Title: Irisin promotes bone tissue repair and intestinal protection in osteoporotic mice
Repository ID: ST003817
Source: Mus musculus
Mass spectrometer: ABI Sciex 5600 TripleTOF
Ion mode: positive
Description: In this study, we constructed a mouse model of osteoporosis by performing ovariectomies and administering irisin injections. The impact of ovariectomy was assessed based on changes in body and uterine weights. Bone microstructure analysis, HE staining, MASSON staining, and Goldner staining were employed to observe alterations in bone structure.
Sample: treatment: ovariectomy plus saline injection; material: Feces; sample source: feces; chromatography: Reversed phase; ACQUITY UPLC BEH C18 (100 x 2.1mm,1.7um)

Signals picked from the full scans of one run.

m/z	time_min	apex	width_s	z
334.9153	0.70	1.6e6	3	-
268.9609	0.70	1.4e6	3	-
156.1499	0.70	1.3e6	4	-
402.9020	0.70	1.2e6	4	-
217.0476	0.70	9.6e5	8	-
204.9574	0.71	5.3e6	4	1
220.9353	0.71	3.2e6	4	-
386.9255	0.71	7.1e5	3	-
272.9449	0.72	6.7e6	3	1
288.9197	0.72	3.9e6	3	-
83.0391	0.72	3.8e6	3	-
356.9069	0.72	2.1e6	3	-
340.9324	0.72	2.1e6	4	-
304.8961	0.72	1.9e6	3	-
424.8942	0.72	1.5e6	3	-
408.9201	0.72	1.4e6	3	-
372.8828	0.72	1.0e6	3	-
440.8691	0.72	9.8e5	3	-
290.9165	0.72	7.7e5	3	-
492.8820	0.72	7.4e5	3	-
106.9510	0.73	5.2e6	3	-
174.9384	0.73	3.3e6	3	-
310.9132	0.73	2.6e6	3	-
378.9011	0.73	2.4e6	3	-
362.9268	0.73	1.8e6	3	-
274.8739	0.73	1.8e6	3	-
191.0770	0.73	1.8e6	4	-
294.9393	0.73	1.7e6	3	-
446.8883	0.73	1.6e6	3	-
169.0950	0.73	1.6e6	5	-
394.8747	0.73	1.4e6	3	-
430.9146	0.73	1.3e6	3	-
189.1601	0.73	1.1e6	5	-
260.8981	0.73	9.7e5	3	-
207.0511	0.73	8.4e5	3	-
135.0030	0.73	6.9e5	4	-
202.0691	0.74	3.2e6	7	-
190.9123	0.74	2.6e6	3	-
152.1268	0.74	2.4e6	3	-
218.0431	0.74	2.3e6	4	-
180.9042	0.74	2.3e6	3	-
216.9232	0.74	1.9e6	3	-
124.9229	0.74	1.6e6	3	-
326.8873	0.74	1.5e6	3	-
462.8622	0.74	1.1e6	3	-
234.8943	0.74	8.3e5	3	-
138.5996	0.74	8.1e5	6	-
122.0716	0.75	5.5e6	7	-
149.9930	0.75	4.8e6	3	-
214.0066	0.75	4.1e6	3	-
262.0693	0.75	3.1e6	3	-
150.0140	0.75	3.1e6	4	-
162.6167	0.75	2.8e6	3	-
186.0740	0.75	2.6e6	4	-
164.9303	0.75	2.6e6	3	-
229.9807	0.75	2.5e6	3	-
112.8961	0.75	2.5e6	3	-
142.9482	0.75	2.3e6	5	-
269.9942	0.75	2.3e6	3	-
319.1506	0.75	2.2e6	8	-
285.9681	0.75	2.1e6	3	-
232.8971	0.75	2.1e6	3	-
246.0954	0.75	2.1e6	5	-
165.9881	0.75	2.0e6	3	-
96.9223	0.75	1.7e6	3	-
120.0034	0.75	1.7e6	3	-
180.0037	0.75	1.7e6	3	-
281.9942	0.75	1.6e6	3	-
172.0582	0.75	1.5e6	4	-
200.0687	0.75	1.4e6	3	-
297.9680	0.75	1.4e6	2	-
216.0859	0.75	1.4e6	10	-
165.9670	0.75	1.3e6	3	-
232.0587	0.75	1.1e6	3	-
80.9485	0.75	1.0e6	4	-
202.0480	0.75	9.3e5	4	-
271.0404	0.75	8.9e5	3	-
84.9118	0.75	8.9e5	5	-
289.1399	0.76	6.9e6	8	1
302.2443	0.76	6.5e6	4	1
207.9987	0.76	5.7e6	3	-
296.0661	0.76	4.6e6	3	-
220.0673	0.76	3.7e6	4	-
169.9861	0.76	3.3e6	4	-
133.5613	0.76	3.3e6	4	-
164.0296	0.76	2.9e6	3	-
236.0412	0.76	2.5e6	3	-
144.6179	0.76	2.3e6	4	-
185.9601	0.76	2.0e6	3	-
184.0947	0.76	1.8e6	3	-
243.1839	0.76	1.7e6	3	-
105.1045	0.76	1.5e6	3	-
225.0349	0.76	1.5e6	3	-
106.0866	0.76	1.4e6	4	-
382.1914	0.76	1.2e6	3	-
287.2448	0.76	1.1e6	3	-
167.0792	0.76	1.1e6	3	-
158.9222	0.76	1.0e6	3	-
191.0407	0.76	9.2e5	3	-
223.9727	0.76	9.1e5	3	-
